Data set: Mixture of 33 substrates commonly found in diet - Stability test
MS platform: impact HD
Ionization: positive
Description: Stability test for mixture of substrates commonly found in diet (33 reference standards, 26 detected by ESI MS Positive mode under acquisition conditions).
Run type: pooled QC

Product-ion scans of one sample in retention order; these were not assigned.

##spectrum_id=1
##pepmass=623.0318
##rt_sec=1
ProductMz|I(rel) [%]
289.9437|7
331.9546|12
351.9605|10
353.9560|5
373.9661|4
393.9711|21
395.9656|5
413.9779|16
415.9724|13
455.9872|25
457.9834|5
475.9929|24
477.9894|42
540.0058|100
541.0099|11
558.0173|36
559.0176|5
623.0330|99
$$$$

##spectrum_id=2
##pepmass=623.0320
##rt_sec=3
ProductMz|I(rel) [%]
289.9430|5
331.9542|9
351.9604|6
353.9567|4
393.9704|17
413.9783|13
415.9726|13
455.9886|15
457.9822|5
475.9935|20
477.9892|34
478.9874|4
540.0067|82
541.0092|10
558.0168|31
623.0321|100
$$$$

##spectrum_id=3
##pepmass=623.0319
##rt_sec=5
ProductMz|I(rel) [%]
289.9437|5
291.9393|4
331.9550|10
351.9605|8
353.9577|5
393.9714|18
413.9752|11
415.9728|11
455.9870|16
457.9836|7
475.9941|21
477.9896|35
478.9894|4
540.0061|90
541.0096|10
558.0167|35
623.0323|100
$$$$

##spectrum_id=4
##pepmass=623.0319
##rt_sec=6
ProductMz|I(rel) [%]
289.9426|5
291.9402|5
331.9554|9
351.9590|7
353.9559|5
393.9719|17
395.9671|4
413.9775|12
415.9726|12
455.9885|17
457.9838|4
475.9925|21
477.9894|33
540.0063|85
541.0105|10
558.0155|29
559.0195|4
623.0320|100
$$$$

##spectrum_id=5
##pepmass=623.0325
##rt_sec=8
ProductMz|I(rel) [%]
289.9428|4
331.9547|9
333.9481|4
351.9615|7
353.9554|5
393.9704|19
413.9776|12
415.9719|12
455.9875|15
457.9850|5
475.9940|20
477.9887|32
540.0058|85
541.0078|10
558.0166|28
623.0330|100
$$$$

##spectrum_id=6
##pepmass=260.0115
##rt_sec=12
ProductMz|I(rel) [%]
98.9755|19
101.9500|100
116.9871|13
119.9607|25
134.9966|10
137.0287|6
137.9700|12
152.9511|11
155.9841|7
176.9856|11
179.9662|6
183.0019|6
190.9857|10
191.0156|6
197.9752|23
198.9934|8
200.9633|9
215.9836|18
$$$$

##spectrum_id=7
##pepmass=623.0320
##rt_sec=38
ProductMz|I(rel) [%]
289.9437|6
331.9545|8
351.9601|9
353.9565|4
393.9702|19
395.9669|4
413.9767|12
415.9744|12
455.9876|17
457.9845|6
475.9935|18
477.9895|31
478.9870|4
540.0064|92
541.0074|11
558.0175|30
559.0184|4
623.0320|100
$$$$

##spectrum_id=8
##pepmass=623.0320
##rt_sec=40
ProductMz|I(rel) [%]
289.9435|5
331.9533|9
351.9607|8
353.9543|4
393.9708|16
413.9777|12
415.9725|13
455.9866|15
457.9819|5
475.9934|20
477.9892|32
478.9898|4
540.0062|89
541.0085|10
558.0163|30
623.0315|100
$$$$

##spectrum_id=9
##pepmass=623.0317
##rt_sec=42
ProductMz|I(rel) [%]
289.9440|6
331.9541|8
351.9602|8
353.9553|5
393.9712|17
413.9776|13
415.9710|13
455.9866|16
457.9827|5
475.9930|19
477.9900|34
540.0063|90
541.0085|11
558.0171|32
623.0325|100
$$$$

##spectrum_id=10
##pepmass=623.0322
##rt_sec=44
ProductMz|I(rel) [%]
289.9436|5
331.9540|10
351.9592|7
353.9552|4
373.9637|4
393.9713|19
395.9666|4
413.9773|13
415.9732|12
455.9864|17
457.9842|6
475.9936|19
477.9898|35
478.9879|4
540.0059|88
541.0100|10
558.0165|30
623.0325|100
$$$$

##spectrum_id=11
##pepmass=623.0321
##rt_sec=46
ProductMz|I(rel) [%]
287.9470|4
289.9438|5
291.9393|5
331.9554|8
351.9607|8
353.9569|5
393.9702|18
413.9764|14
415.9737|11
455.9885|17
457.9838|5
475.9928|19
477.9894|35
540.0063|93
541.0073|8
558.0173|33
623.0328|100
$$$$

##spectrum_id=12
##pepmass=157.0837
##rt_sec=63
ProductMz|I(rel) [%]
61.0105|6
64.0002|18
72.9386|12
79.0222|100
81.0165|6
90.9501|7
98.9771|4
130.0690|5
142.9862|4
$$$$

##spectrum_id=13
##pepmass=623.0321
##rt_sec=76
ProductMz|I(rel) [%]
287.9477|4
289.9435|6
331.9541|9
351.9598|7
353.9568|4
393.9708|17
395.9678|4
413.9762|10
415.9725|13
455.9869|15
457.9828|5
475.9933|20
477.9891|34
478.9894|4
540.0063|86
541.0078|7
558.0177|32
623.0323|100
$$$$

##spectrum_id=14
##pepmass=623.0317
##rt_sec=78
ProductMz|I(rel) [%]
287.9473|4
289.9431|6
331.9543|9
351.9615|7
353.9564|4
393.9715|17
413.9779|12
415.9741|13
455.9883|17
457.9813|6
475.9932|20
477.9894|37
540.0061|85
541.0099|9
558.0167|32
623.0319|100
$$$$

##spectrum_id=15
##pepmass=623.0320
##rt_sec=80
ProductMz|I(rel) [%]
289.9439|6
329.9596|5
331.9530|8
351.9600|7
353.9557|5
393.9717|16
413.9771|12
415.9724|11
455.9877|15
457.9833|5
475.9939|21
477.9895|33
478.9885|4
540.0063|82
541.0079|9
558.0167|28
623.0326|100
$$$$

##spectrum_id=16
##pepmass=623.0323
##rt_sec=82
ProductMz|I(rel) [%]
125.9910|4
287.9496|4
289.9436|5
329.9581|4
331.9545|8
351.9613|9
353.9542|4
393.9712|16
413.9764|12
415.9745|14
455.9875|17
457.9830|5
475.9945|21
477.9893|38
540.0059|88
541.0082|12
558.0159|29
623.0324|100
$$$$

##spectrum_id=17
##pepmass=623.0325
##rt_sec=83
ProductMz|I(rel) [%]
289.9423|5
291.9403|4
331.9562|8
333.9485|4
351.9606|6
353.9568|4
373.9631|4
393.9708|18
413.9759|13
415.9717|12
455.9871|15
457.9830|4
475.9936|18
477.9886|32
540.0068|84
541.0085|9
558.0167|34
623.0325|100
$$$$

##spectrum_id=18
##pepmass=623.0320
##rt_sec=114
ProductMz|I(rel) [%]
269.9370|4
289.9442|6
331.9543|9
351.9617|8
393.9711|20
395.9670|5
413.9770|12
415.9741|12
455.9875|16
457.9842|5
475.9939|20
477.9892|36
478.9884|4
540.0063|92
541.0079|12
558.0181|32
559.0188|4
623.0321|100
$$$$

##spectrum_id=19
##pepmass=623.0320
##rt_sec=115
ProductMz|I(rel) [%]
289.9452|5
291.9378|4
331.9553|11
351.9594|7
353.9561|4
373.9648|4
393.9712|19
413.9782|13
415.9738|10
455.9867|16
457.9834|5
475.9922|19
477.9894|32
540.0060|88
541.0098|10
558.0168|29
559.0184|4
623.0323|100
$$$$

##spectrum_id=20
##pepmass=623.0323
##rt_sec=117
ProductMz|I(rel) [%]
289.9436|4
329.9583|4
331.9539|10
351.9610|7
353.9551|4
393.9722|17
413.9774|13
415.9722|12
455.9873|14
475.9941|21
477.9898|31
540.0065|82
541.0081|10
558.0165|28
623.0322|100
$$$$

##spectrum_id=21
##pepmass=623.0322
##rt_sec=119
ProductMz|I(rel) [%]
269.9370|4
289.9436|5
331.9532|9
351.9609|8
353.9565|4
393.9702|19
395.9650|4
413.9782|12
415.9727|12
455.9875|15
457.9833|5
475.9934|18
477.9896|30
540.0057|82
541.0101|10
558.0175|30
559.0188|4
623.0320|100
$$$$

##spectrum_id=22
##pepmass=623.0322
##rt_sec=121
ProductMz|I(rel) [%]
289.9419|5
331.9547|11
351.9608|8
353.9548|5
393.9707|16
413.9772|14
415.9726|12
455.9889|16
457.9825|6
475.9947|20
477.9899|35
540.0061|94
541.0089|10
558.0174|33
623.0326|100
$$$$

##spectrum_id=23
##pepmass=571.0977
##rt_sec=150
ProductMz|I(rel) [%]
293.0152|16
301.0737|100
302.0769|17
303.0709|6
$$$$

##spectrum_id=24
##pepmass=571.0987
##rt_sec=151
ProductMz|I(rel) [%]
293.0150|22
295.1157|4
301.0742|100
302.0781|19
303.0721|5
$$$$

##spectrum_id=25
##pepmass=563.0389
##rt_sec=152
ProductMz|I(rel) [%]
293.0143|100
294.0174|16
295.0101|8
295.1160|11
301.0714|4
390.9792|4
$$$$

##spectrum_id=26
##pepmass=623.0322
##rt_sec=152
ProductMz|I(rel) [%]
289.9443|4
331.9549|7
351.9601|5
353.9566|4
393.9715|14
413.9783|12
415.9742|11
455.9869|15
457.9839|5
475.9941|19
477.9892|32
540.0065|84
541.0091|10
558.0176|29
623.0324|100
$$$$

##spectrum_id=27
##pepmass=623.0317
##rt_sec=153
ProductMz|I(rel) [%]
289.9433|5
331.9540|9
351.9601|6
393.9707|15
413.9752|10
415.9727|11
455.9880|14
457.9850|4
475.9940|17
477.9900|28
478.9900|4
540.0062|86
541.0074|8
558.0164|26
559.0172|4
623.0314|100
$$$$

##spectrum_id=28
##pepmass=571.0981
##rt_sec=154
ProductMz|I(rel) [%]
226.0261|4
293.0150|24
294.0195|7
295.1178|13
295.1534|5
301.0750|100
302.0780|17
303.0731|9
$$$$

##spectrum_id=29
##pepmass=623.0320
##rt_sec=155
ProductMz|I(rel) [%]
289.9439|5
331.9543|9
351.9592|6
393.9703|16
413.9761|11
415.9744|10
455.9874|13
457.9836|4
475.9939|20
477.9901|30
540.0065|80
541.0092|9
558.0161|28
623.0328|100
$$$$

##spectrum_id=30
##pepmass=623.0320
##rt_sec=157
ProductMz|I(rel) [%]
289.9424|5
331.9533|9
351.9590|8
353.9555|4
393.9698|18
413.9777|11
415.9725|14
455.9871|18
457.9832|7
475.9929|20
477.9891|32
540.0063|86
541.0088|12
558.0164|31
623.0319|100
$$$$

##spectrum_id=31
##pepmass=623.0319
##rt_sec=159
ProductMz|I(rel) [%]
331.9552|8
351.9594|6
353.9574|4
393.9700|13
413.9773|10
415.9723|9
455.9870|12
457.9821|4
475.9937|17
477.9887|30
478.9885|4
540.0065|82
541.0096|10
558.0162|27
623.0328|100
$$$$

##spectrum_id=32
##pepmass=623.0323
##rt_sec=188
ProductMz|I(rel) [%]
289.9437|4
331.9542|9
351.9620|6
353.9562|4
393.9713|14
413.9769|10
415.9738|11
455.9872|16
457.9849|7
475.9937|20
477.9898|29
478.9883|4
540.0059|83
541.0077|10
558.0170|29
623.0317|100
$$$$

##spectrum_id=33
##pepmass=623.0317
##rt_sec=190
ProductMz|I(rel) [%]
289.9438|5
291.9390|3
331.9539|7
351.9601|8
353.9571|4
393.9713|17
395.9641|4
413.9777|12
415.9738|12
455.9879|16
457.9836|6
475.9946|18
477.9899|32
540.0067|85
541.0095|10
558.0174|33
559.0178|4
623.0334|100
$$$$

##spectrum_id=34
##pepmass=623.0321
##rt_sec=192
ProductMz|I(rel) [%]
289.9426|4
291.9391|4
329.9603|4
331.9548|8
351.9606|7
353.9568|5
373.9659|3
393.9717|16
413.9777|11
415.9732|12
455.9862|17
457.9814|5
475.9938|20
477.9894|34
540.0062|82
541.0098|9
558.0177|29
623.0320|100
$$$$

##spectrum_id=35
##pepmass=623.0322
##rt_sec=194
ProductMz|I(rel) [%]
289.9425|6
291.9397|4
331.9536|10
351.9590|9
353.9578|4
393.9705|17
413.9769|12
415.9727|13
455.9869|18
457.9837|6
475.9938|19
477.9901|33
540.0059|90
541.0085|10
558.0164|33
623.0322|100
$$$$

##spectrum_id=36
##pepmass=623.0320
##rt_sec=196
ProductMz|I(rel) [%]
289.9435|4
291.9413|4
331.9541|9
351.9589|8
353.9557|5
393.9719|18
413.9774|12
415.9719|12
455.9877|18
457.9827|7
475.9933|19
477.9903|37
540.0060|85
541.0089|9
558.0173|32
623.0324|100
$$$$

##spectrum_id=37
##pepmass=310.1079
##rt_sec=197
ProductMz|I(rel) [%]
92.0509|8
108.0443|29
154.0609|8
155.0686|9
156.0123|35
156.0770|100
157.0128|5
157.0791|6
173.0585|7
218.0251|9
238.0842|9
245.1054|16
282.0786|4
$$$$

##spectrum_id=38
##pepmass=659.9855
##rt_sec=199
ProductMz|I(rel) [%]
311.0811|14
312.0850|6
313.0745|5
333.0627|52
334.0659|7
347.1856|5
349.0374|100
349.1633|26
350.0395|11
350.1694|9
351.0392|8
351.1476|5
351.1767|9
353.1547|9
355.0462|14
356.0534|10
385.0498|7
$$$$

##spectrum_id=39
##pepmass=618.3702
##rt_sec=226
ProductMz|I(rel) [%]
233.1324|13
278.1907|100
279.1946|22
477.9900|5
540.0060|13
558.0156|5
$$$$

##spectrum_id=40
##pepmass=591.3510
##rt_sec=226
ProductMz|I(rel) [%]
233.1333|16
278.1906|100
279.1939|21
$$$$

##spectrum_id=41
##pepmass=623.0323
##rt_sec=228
ProductMz|I(rel) [%]
289.9433|5
331.9549|8
351.9612|5
353.9571|4
393.9710|15
413.9771|10
415.9730|11
455.9881|14
457.9837|4
475.9944|19
477.9901|29
478.9868|5
540.0061|82
541.0113|8
558.0177|29
559.0201|4
623.0322|100
$$$$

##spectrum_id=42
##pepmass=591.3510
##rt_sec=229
ProductMz|I(rel) [%]
233.1329|17
278.1910|100
279.1941|25
$$$$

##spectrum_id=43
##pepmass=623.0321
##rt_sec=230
ProductMz|I(rel) [%]
289.9437|5
331.9557|8
351.9614|5
353.9552|4
393.9724|16
413.9770|11
415.9724|11
455.9873|16
457.9844|5
475.9930|18
477.9901|30
540.0063|83
541.0109|9
558.0176|31
623.0325|100
$$$$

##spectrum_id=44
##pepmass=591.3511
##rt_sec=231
ProductMz|I(rel) [%]
233.1332|16
278.1909|100
279.1937|27
$$$$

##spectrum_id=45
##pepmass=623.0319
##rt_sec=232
ProductMz|I(rel) [%]
289.9428|6
331.9547|9
351.9595|8
353.9540|6
373.9672|4
393.9708|18
413.9765|14
415.9736|14
455.9876|15
457.9840|6
475.9941|20
477.9896|32
540.0064|91
541.0082|10
558.0173|34
559.0188|4
623.0322|100
$$$$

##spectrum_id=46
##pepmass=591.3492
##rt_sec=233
ProductMz|I(rel) [%]
233.1332|18
278.1917|100
279.1945|22
$$$$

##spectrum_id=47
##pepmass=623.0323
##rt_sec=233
ProductMz|I(rel) [%]
289.9443|5
331.9546|7
351.9606|6
353.9565|4
393.9711|18
413.9765|13
415.9721|13
455.9874|16
457.9831|6
475.9943|18
477.9894|35
478.9886|4
540.0056|83
541.0072|9
558.0159|32
623.0323|100
$$$$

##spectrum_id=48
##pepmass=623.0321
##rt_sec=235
ProductMz|I(rel) [%]
289.9437|5
290.9293|4
291.9385|5
331.9538|10
351.9601|8
353.9569|4
373.9647|5
393.9700|19
413.9769|15
415.9717|14
455.9882|17
457.9839|6
475.9940|21
477.9893|36
540.0060|97
541.0098|11
558.0175|33
623.0319|100
$$$$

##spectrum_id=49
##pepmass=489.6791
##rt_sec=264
ProductMz|I(rel) [%]
268.0970|8
314.0870|10
319.0991|5
328.1027|26
333.1145|27
342.1186|100
343.1212|10
489.6795|11
$$$$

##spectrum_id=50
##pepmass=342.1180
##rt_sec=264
ProductMz|I(rel) [%]
212.1071|4
268.0972|100
269.1010|16
286.1077|8
$$$$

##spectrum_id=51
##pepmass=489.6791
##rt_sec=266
ProductMz|I(rel) [%]
268.0955|8
314.0880|9
328.1022|37
333.1139|30
336.1215|5
342.1186|100
343.1202|8
433.0923|6
489.6814|9
$$$$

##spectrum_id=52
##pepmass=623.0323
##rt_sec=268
ProductMz|I(rel) [%]
289.9429|4
331.9543|9
336.1207|9
351.9604|6
353.9574|4
393.9696|17
413.9762|12
415.9719|12
455.9874|16
457.9844|5
475.9944|17
477.9892|28
478.9860|4
540.0064|82
541.0086|9
558.0176|29
559.0209|4
623.0322|100
$$$$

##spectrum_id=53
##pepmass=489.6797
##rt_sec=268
ProductMz|I(rel) [%]
268.1003|6
314.0864|8
319.0984|10
328.1031|27
333.1131|21
336.1208|13
337.1280|4
342.1185|100
343.1214|9
433.0914|8
489.6805|9
$$$$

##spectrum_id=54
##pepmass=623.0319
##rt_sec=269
ProductMz|I(rel) [%]
289.9437|6
291.9397|4
331.9555|9
336.1228|7
351.9601|7
393.9695|17
413.9761|11
415.9711|12
455.9868|13
457.9851|4
475.9927|16
477.9889|30
478.9884|4
540.0067|88
541.0078|8
558.0161|28
623.0318|100
$$$$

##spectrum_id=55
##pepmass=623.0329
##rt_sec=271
ProductMz|I(rel) [%]
289.9417|4
331.9552|9
336.1209|9
351.9610|8
353.9563|4
393.9706|17
413.9762|12
415.9739|12
455.9881|16
457.9852|4
475.9944|20
477.9893|31
478.9835|4
540.0060|89
541.0090|9
558.0168|33
559.0203|4
623.0330|100
$$$$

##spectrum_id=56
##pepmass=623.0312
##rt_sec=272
ProductMz|I(rel) [%]
289.9421|4
331.9545|9
336.1217|12
351.9596|6
353.9546|5
373.9637|5
393.9710|16
395.9645|4
413.9768|13
415.9741|13
455.9868|15
457.9837|5
475.9936|19
477.9884|35
540.0068|84
541.0085|10
558.0155|30
623.0319|100
$$$$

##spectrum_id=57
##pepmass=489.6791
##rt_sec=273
ProductMz|I(rel) [%]
268.0998|10
313.1321|5
314.0856|8
319.1036|5
328.1022|34
333.1123|34
336.1206|19
337.1271|6
342.1186|100
343.1206|19
430.1245|8
433.0930|20
489.6817|12
$$$$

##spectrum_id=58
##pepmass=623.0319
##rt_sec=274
ProductMz|I(rel) [%]
289.9428|4
331.9543|9
336.1223|8
351.9605|7
353.9555|5
373.9635|4
393.9709|17
413.9772|12
415.9732|11
455.9880|16
457.9853|6
475.9925|20
477.9896|33
478.9895|4
540.0067|89
541.0101|9
558.0167|30
623.0322|100
$$$$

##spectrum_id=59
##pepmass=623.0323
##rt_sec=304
ProductMz|I(rel) [%]
289.9442|6
331.9529|9
351.9606|7
393.9699|18
395.9680|5
413.9763|14
415.9713|11
455.9884|16
457.9855|5
475.9944|19
477.9900|33
478.9924|4
540.0055|87
541.0098|9
558.0172|32
559.0193|4
623.0320|100
$$$$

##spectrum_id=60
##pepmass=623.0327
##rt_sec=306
ProductMz|I(rel) [%]
289.9439|6
291.9376|4
331.9544|9
351.9594|7
353.9561|5
393.9724|15
413.9793|12
415.9715|12
455.9890|16
457.9851|5
475.9936|19
477.9889|32
478.9902|4
540.0065|89
541.0114|7
558.0165|32
623.0328|100
$$$$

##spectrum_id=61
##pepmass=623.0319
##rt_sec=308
ProductMz|I(rel) [%]
289.9434|4
331.9538|9
351.9618|6
353.9566|4
393.9704|15
413.9781|11
415.9715|11
455.9868|14
475.9929|16
477.9893|33
478.9915|4
540.0056|79
541.0072|8
558.0168|28
559.0193|5
623.0322|100
$$$$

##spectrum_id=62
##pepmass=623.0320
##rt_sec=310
ProductMz|I(rel) [%]
289.9444|6
329.9589|4
331.9533|9
333.9485|4
351.9599|7
353.9547|4
393.9713|19
395.9661|4
413.9762|13
415.9727|13
455.9868|16
457.9846|5
475.9933|19
477.9899|33
540.0057|83
541.0088|10
558.0178|37
623.0327|100
$$$$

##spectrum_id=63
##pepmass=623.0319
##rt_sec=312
ProductMz|I(rel) [%]
289.9438|5
331.9538|8
351.9602|6
353.9580|4
373.9645|4
393.9710|15
395.9665|4
413.9763|10
415.9731|10
455.9879|15
457.9844|5
475.9948|16
477.9898|28
478.9857|4
540.0067|80
541.0087|9
558.0165|30
623.0316|100
$$$$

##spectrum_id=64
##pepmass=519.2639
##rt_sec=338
ProductMz|I(rel) [%]
176.0720|6
215.0259|5
307.1138|8
363.1759|13
519.2654|100
$$$$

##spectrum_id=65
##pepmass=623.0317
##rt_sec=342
ProductMz|I(rel) [%]
125.9916|4
269.9372|5
289.9422|6
291.9389|5
331.9539|9
351.9604|7
353.9570|5
393.9702|19
413.9759|13
415.9741|13
455.9870|17
457.9866|6
475.9925|20
477.9892|38
540.0068|94
541.0092|13
558.0175|36
623.0324|100
$$$$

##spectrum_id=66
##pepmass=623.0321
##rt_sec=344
ProductMz|I(rel) [%]
289.9414|5
331.9536|9
333.9489|4
351.9614|8
393.9717|16
395.9675|4
413.9772|13
415.9722|12
455.9879|18
457.9838|5
475.9939|20
477.9898|34
540.0062|92
541.0094|8
558.0159|32
559.0221|4
623.0323|100
$$$$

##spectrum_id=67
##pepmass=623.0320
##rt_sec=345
ProductMz|I(rel) [%]
289.9424|5
291.9382|4
331.9539|9
351.9617|7
353.9551|5
393.9711|17
413.9750|10
415.9728|13
455.9859|18
457.9831|5
475.9944|17
477.9893|34
540.0060|85
541.0078|9
558.0172|32
559.0157|4
623.0319|100
$$$$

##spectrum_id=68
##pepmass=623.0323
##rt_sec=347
ProductMz|I(rel) [%]
269.9370|4
289.9433|5
331.9538|8
351.9608|8
393.9700|17
395.9660|4
413.9771|14
415.9739|12
455.9867|14
457.9845|6
475.9946|20
477.9891|30
478.9922|5
540.0068|81
541.0085|9
558.0164|29
623.0323|100
$$$$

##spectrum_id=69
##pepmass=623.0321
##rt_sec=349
ProductMz|I(rel) [%]
289.9446|7
290.9286|4
291.9379|4
331.9538|10
351.9595|9
353.9559|4
393.9703|20
413.9776|15
415.9736|13
455.9886|18
457.9830|7
475.9932|19
477.9894|35
540.0067|89
541.0074|9
558.0169|35
623.0325|100
$$$$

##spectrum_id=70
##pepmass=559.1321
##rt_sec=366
ProductMz|I(rel) [%]
107.9670|8
223.0623|6
224.0629|6
287.0056|6
311.2999|6
356.0661|5
559.1326|100
$$$$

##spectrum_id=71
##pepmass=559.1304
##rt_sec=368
ProductMz|I(rel) [%]
107.9662|3
223.0631|8
224.0615|4
225.0632|7
226.0481|3
287.0108|3
299.0631|4
300.0588|4
301.0572|7
303.0603|3
333.1724|2
356.0782|3
357.0688|6
358.0686|4
373.1084|3
559.1306|100
$$$$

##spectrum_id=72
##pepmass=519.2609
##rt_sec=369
ProductMz|I(rel) [%]
149.0453|27
167.0550|11
239.0954|8
282.0536|6
299.0602|37
300.0629|17
344.9788|28
345.9756|5
363.1735|6
417.0338|7
519.2631|100
$$$$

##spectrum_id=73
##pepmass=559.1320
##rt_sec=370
ProductMz|I(rel) [%]
73.0490|3
223.0617|9
224.0651|7
225.0587|7
227.0439|6
285.0115|7
286.0069|3
287.0123|6
299.0616|4
300.0639|7
301.0610|5
356.0741|3
357.0693|10
358.0722|3
361.0267|3
372.1002|3
373.0949|3
559.1305|100
$$$$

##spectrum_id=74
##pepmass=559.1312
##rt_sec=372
ProductMz|I(rel) [%]
107.9679|6
225.0539|5
287.0083|6
301.0603|10
355.0672|7
357.0631|6
358.0682|3
559.1336|100
$$$$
